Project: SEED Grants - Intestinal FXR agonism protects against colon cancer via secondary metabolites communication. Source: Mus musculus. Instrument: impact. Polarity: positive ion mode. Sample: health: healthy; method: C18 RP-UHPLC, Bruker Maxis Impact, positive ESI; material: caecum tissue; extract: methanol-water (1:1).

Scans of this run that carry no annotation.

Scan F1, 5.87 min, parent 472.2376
**+ <10%** 110.071 182.096 196.116 198.123
**++ 10-50%** 184.109 197.120
**+++ >50%** 183.104

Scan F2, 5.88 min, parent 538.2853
**+ <10%** 173.133 197.124 211.135 221.120 225.125 226.118 227.122 234.127 235.135 248.143 251.135 253.144 263.062 268.132 282.149 315.129 522.251
**++ 10-50%** 183.102 250.159 487.358
**+++ >50%** 249.152 538.286

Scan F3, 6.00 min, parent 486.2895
**+ <10%** 196.114 469.251 486.285
**++ 10-50%** 198.124 212.140
**+++ >50%** 197.120 211.136 484.274

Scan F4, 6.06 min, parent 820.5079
**+ <10%** 197.120 333.208 335.223 337.109 339.252 483.269 486.284 506.256
**++ 10-50%** 211.136 485.279
**+++ >50%** 484.275

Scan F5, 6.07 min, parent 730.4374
**+ <10%** 160.077 183.103 197.120 211.135 393.260 458.305 459.308 484.271 490.295
**+++ >50%** 730.439

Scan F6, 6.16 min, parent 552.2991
**+ <10%** 144.083 173.016 187.108 206.096 209.084 209.121 212.137 221.118 234.126 248.140 262.160 265.179 277.114 279.165 286.085 293.210 324.699 423.225 450.067 522.255 523.004
**++ 10-50%** 183.107 197.119 211.135 235.136 264.174
**+++ >50%** 263.166 552.301

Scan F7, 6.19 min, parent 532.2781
**+ <10%** 196.116 210.128 441.286 484.270 529.375 532.272
**++ 10-50%** 197.120 212.138 440.283
**+++ >50%** 211.135

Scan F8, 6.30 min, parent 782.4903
**+ <10%** 183.103 196.113 469.250 471.263 473.332 489.287 746.469 762.429
**++ 10-50%** 198.123 470.258
**+++ >50%** 197.120

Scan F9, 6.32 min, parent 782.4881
**+ <10%** 183.104 196.114 469.250 471.266 473.329 491.340
**++ 10-50%** 198.124 470.257
**+++ >50%** 197.120

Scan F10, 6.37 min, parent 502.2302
**+ <10%** 182.099 184.108 214.068 228.086 231.088
**++ 10-50%** 183.104 230.095
**+++ >50%** 229.092

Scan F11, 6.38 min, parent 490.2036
**+ <10%** 216.058
**++ 10-50%** 218.068 219.062
**+++ >50%** 217.065

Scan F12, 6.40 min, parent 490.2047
**+ <10%** 216.059
**++ 10-50%** 218.068 219.062
**+++ >50%** 217.065

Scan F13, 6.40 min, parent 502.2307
**+ <10%** 182.099 184.109 197.117 211.136 214.068 228.085
**++ 10-50%** 183.104 196.113 230.096
**+++ >50%** 229.092

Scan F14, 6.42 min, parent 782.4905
**+ <10%** 183.104 196.114 469.250 471.261
**++ 10-50%** 198.123 470.258
**+++ >50%** 197.120

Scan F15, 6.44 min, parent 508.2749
**+ <10%** 220.114 234.129 237.146 268.132
**+++ >50%** 235.136 236.142 508.274

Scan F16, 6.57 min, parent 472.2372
**+ <10%** 181.088
**++ 10-50%** 182.098 184.105 197.120
**+++ >50%** 183.104

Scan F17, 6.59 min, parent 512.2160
**+ <10%** 223.100 227.130 238.069 241.084 272.075
**++ 10-50%** 240.083
**+++ >50%** 239.077 512.215

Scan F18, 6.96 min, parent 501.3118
**+ <10%** 210.130
**++ 10-50%** 196.113 198.124 212.138 501.313
**+++ >50%** 197.119 211.135

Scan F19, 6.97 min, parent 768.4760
**+ <10%** 182.096 197.117 279.233 338.216 351.220 352.222 365.238 470.333 471.345 479.340 493.327 494.327 554.321 568.329 569.339 611.344 614.325 627.348 732.463 766.471
**++ 10-50%** 184.107 323.191 337.204 610.339 612.318 613.327 626.334
**+++ >50%** 183.104

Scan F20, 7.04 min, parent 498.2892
**+ <10%** 196.113 198.123 210.129
**++ 10-50%** 197.119 212.139 498.289
**+++ >50%** 211.135

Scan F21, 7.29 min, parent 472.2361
**+ <10%** 182.097 197.119 210.086
**++ 10-50%** 184.107 196.094 209.084
**+++ >50%** 183.103

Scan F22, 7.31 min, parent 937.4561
**+ <10%** 106.073 132.102 180.139 182.087 195.194 334.143 365.171 544.337 556.252 642.697 663.305 666.326 684.297 935.538
**++ 10-50%** 183.102 184.107 211.137 381.200 393.198 466.331 535.228 537.228 553.241 555.245 619.316 664.321
**+++ >50%** 536.229 554.245

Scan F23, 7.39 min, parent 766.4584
**++ 10-50%** 198.125 207.106 210.124 211.134 279.198 279.235 291.197 295.196 307.197 361.206 367.214 377.227 380.222 475.345 494.326 562.317 568.333 580.324 634.336 748.445 750.474 764.474 766.459
**+++ >50%** 183.103 197.120 209.119 379.215 493.321

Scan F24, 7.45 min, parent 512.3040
**+ <10%** 124.999 196.113 198.118 199.100 239.166 484.268
**++ 10-50%** 104.109 184.074 197.119 210.129 212.138 510.391 512.304
**+++ >50%** 211.135

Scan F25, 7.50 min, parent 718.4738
**+ <10%** 145.065 155.084 156.090 184.077 184.118 194.102 197.109 198.020 202.049 225.042 226.113 258.109 355.026 388.132 409.184 412.256 430.342 462.328 475.226 496.016 571.348 622.401 632.711 664.752 716.346 716.433 716.561
**+++ >50%** 718.475

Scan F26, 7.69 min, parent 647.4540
**+ <10%** 176.115 189.125 193.124 195.100 205.124 219.137 221.112 234.120 261.146 281.140 317.210 319.227 331.228 335.255 337.109 351.217 352.218 353.235 461.324 491.345 547.362 548.364 647.451
**++ 10-50%** 175.109 209.115 248.135 251.126
**+++ >50%** 247.132

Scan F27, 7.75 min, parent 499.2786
**+ <10%** 196.112 198.123 362.708 402.299 481.247 483.257 497.337
**++ 10-50%** 197.119 210.127 212.138 482.260
**+++ >50%** 211.136

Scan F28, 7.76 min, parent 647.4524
**+ <10%** 195.100 251.124 277.149 282.141 293.212 317.208 334.214 335.222 351.216
**++ 10-50%** 209.116 248.133 353.231 647.453
**+++ >50%** 247.131 281.137

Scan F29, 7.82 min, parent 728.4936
**+ <10%** 87.103 116.071 140.072 154.999 192.981 199.128 211.134 225.995 231.135 245.226 251.059 251.148 265.850 287.170 312.159 355.269 374.005 398.275 402.366 406.298 414.330 440.795 442.785 488.362 560.878 684.215 725.541
**+++ >50%** 728.493

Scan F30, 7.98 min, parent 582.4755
**+ <10%** 102.092 123.118 197.118 211.136 312.298 394.370
**++ 10-50%** 311.296 369.357 582.475
**+++ >50%** 368.354

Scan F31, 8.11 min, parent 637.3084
**+ <10%** 147.117 239.048 338.027 394.092 469.121 526.185 583.250
**++ 10-50%** 337.025 393.089 525.182 582.250 637.308
**+++ >50%** 581.246

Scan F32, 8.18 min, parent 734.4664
**+ <10%** 79.056 95.084 147.118 149.135 170.097 182.096 186.123 205.045 262.227 279.199 281.211 337.231 444.328 447.345 716.455 734.471
**++ 10-50%** 184.074 184.105 261.223 361.241 362.246 375.254 376.264 389.266 446.341
**+++ >50%** 183.103 185.118 445.334

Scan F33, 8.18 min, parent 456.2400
**+ <10%** 155.009 199.074 201.047 215.026 220.210 334.165
**++ 10-50%** 181.088 182.097 184.105
**+++ >50%** 183.104

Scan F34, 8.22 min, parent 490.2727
**+ <10%** 197.119 213.141 353.206 354.204 436.252
**++ 10-50%** 210.127 212.138 353.703
**+++ >50%** 211.135

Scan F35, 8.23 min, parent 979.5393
**+ <10%** 183.106 210.128 705.396 708.410
**++ 10-50%** 212.140 706.402 707.400
**+++ >50%** 211.135

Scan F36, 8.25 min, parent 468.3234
**+ <10%** 152.076 173.056 177.888 182.098 183.106 184.039 187.038 190.059 191.069 197.117 205.046 206.128 207.150 209.898 211.134 213.091 317.241 320.268 321.270 390.343 415.385 453.299
**++ 10-50%** 172.050 319.262
**+++ >50%** 468.322

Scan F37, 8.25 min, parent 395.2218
**++ 10-50%** 116.973 131.000 134.995 140.984 143.001 145.018 148.962 156.982 157.015 158.997 161.012 167.037 170.995 172.992 173.010 175.021 177.005 181.054 183.050 185.011 187.027 191.021 199.028 203.023 331.177 367.199
**+++ >50%** 174.991 189.005

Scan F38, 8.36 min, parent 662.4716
**+ <10%** 175.109 195.099 219.137 221.116 266.143 275.162 296.154 317.212 331.229 333.242 351.218 357.196 367.249 476.344 505.352 562.380
**++ 10-50%** 209.116 248.137 251.127 262.151 265.142 295.153 365.233 475.341 561.380 662.474
**+++ >50%** 247.132 261.147

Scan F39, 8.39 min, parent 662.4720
**+ <10%** 175.111 186.077 189.008 195.101 248.139 265.139 275.204 277.138 349.234 351.216 359.189 366.138 367.246 475.342
**++ 10-50%** 209.116 219.136 233.152 251.127 262.150 296.158 331.222 332.233 365.230 561.375 662.475
**+++ >50%** 247.131 261.148 295.151

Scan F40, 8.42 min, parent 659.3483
**+ <10%** 95.086 173.132 280.230 281.139 293.246 381.045 554.517
**++ 10-50%** 123.116 150.099 175.107 181.124 186.077 209.116 219.136 223.179 247.133 248.131 251.124 277.221 278.217 279.234 297.009 317.210 351.215 367.250 475.343
**+++ >50%** 261.147 295.153

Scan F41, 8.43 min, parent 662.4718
**+ <10%** 125.100 175.109 186.076 188.137 189.003 193.121 195.104 203.136 204.083 211.136 225.116 248.144 265.148 331.225 333.236 365.233 367.245 447.283 475.340 659.447
**++ 10-50%** 209.115 247.132 262.150 281.135 295.155 296.159 662.472
**+++ >50%** 261.147

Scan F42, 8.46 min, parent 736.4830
**+ <10%** 97.103 124.996 135.116 177.164 182.094 186.121 211.104 245.228 263.238 281.182 307.187 324.239 365.267 444.364 446.342 449.346 719.480 733.491 734.458 734.510 736.477
**++ 10-50%** 184.074 184.107 185.118 448.352 718.471
**+++ >50%** 183.103 447.350

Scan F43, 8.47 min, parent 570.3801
**+ <10%** 196.113 198.124 210.125
**++ 10-50%** 197.120 212.138 570.382
**+++ >50%** 211.135

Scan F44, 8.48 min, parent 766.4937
**+ <10%** 132.104 135.121 159.065 184.110 197.116 336.194 352.219 454.355 493.353 552.335 567.407 609.340 612.355 764.487
**++ 10-50%** 182.095 211.134 305.179 337.207 351.217 567.359 568.368 611.344 624.352 625.363 763.503
**+++ >50%** 183.104 566.353 610.342

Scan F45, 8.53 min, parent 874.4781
**++ 10-50%** 210.129 212.138
**+++ >50%** 211.135

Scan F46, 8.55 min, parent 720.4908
**+ <10%** 98.986 125.091 157.101 180.968 206.102 207.103 209.116 210.127 217.210 234.125 235.133 236.137 249.151 250.151 277.181 305.207 345.294 357.131 430.343 446.857 514.772 522.253 523.266 684.229 718.483
**++ 10-50%** 184.073 431.355
**+++ >50%** 720.486

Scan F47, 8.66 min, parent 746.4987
**+ <10%** 126.056 168.065 184.038 184.075 193.083 197.120 234.129 235.135 257.890 264.275 265.272 293.217 337.154 362.154 414.238 455.353 456.362 457.367 458.380 460.354 472.318 475.342 577.267 621.041
**++ 10-50%** 183.103 473.325 744.477
**+++ >50%** 746.502

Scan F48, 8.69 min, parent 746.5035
**+ <10%** 98.067 126.058 144.067 168.069 184.072 186.080 204.088 209.008 235.136 261.151 263.173 265.269 291.236 413.311 445.370 456.354 457.374 458.385 458.975 459.336 471.729 473.329 475.342 552.241 744.483
**++ 10-50%** 183.105 264.268
**+++ >50%** 746.501

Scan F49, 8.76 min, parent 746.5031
**+ <10%** 95.087 137.131 159.064 177.172 182.094 184.110 185.108 191.144 197.120 204.089 234.123 235.134 243.210 249.151 264.273 293.248 442.341 455.355 456.359 458.374 459.371 473.372 474.343 490.376
**++ 10-50%** 183.103 457.372 744.489
**+++ >50%** 746.503

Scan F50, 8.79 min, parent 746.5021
**+ <10%** 177.125 182.096 184.072 184.107 186.077 197.118 198.129 209.120 235.133 248.144 261.224 264.271 293.251 456.363 458.377 461.370 473.340 522.258 744.486
**++ 10-50%** 183.104 457.370
**+++ >50%** 746.503

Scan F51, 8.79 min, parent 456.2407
**+ <10%** 120.083 187.079
**++ 10-50%** 182.096 184.110
**+++ >50%** 183.103
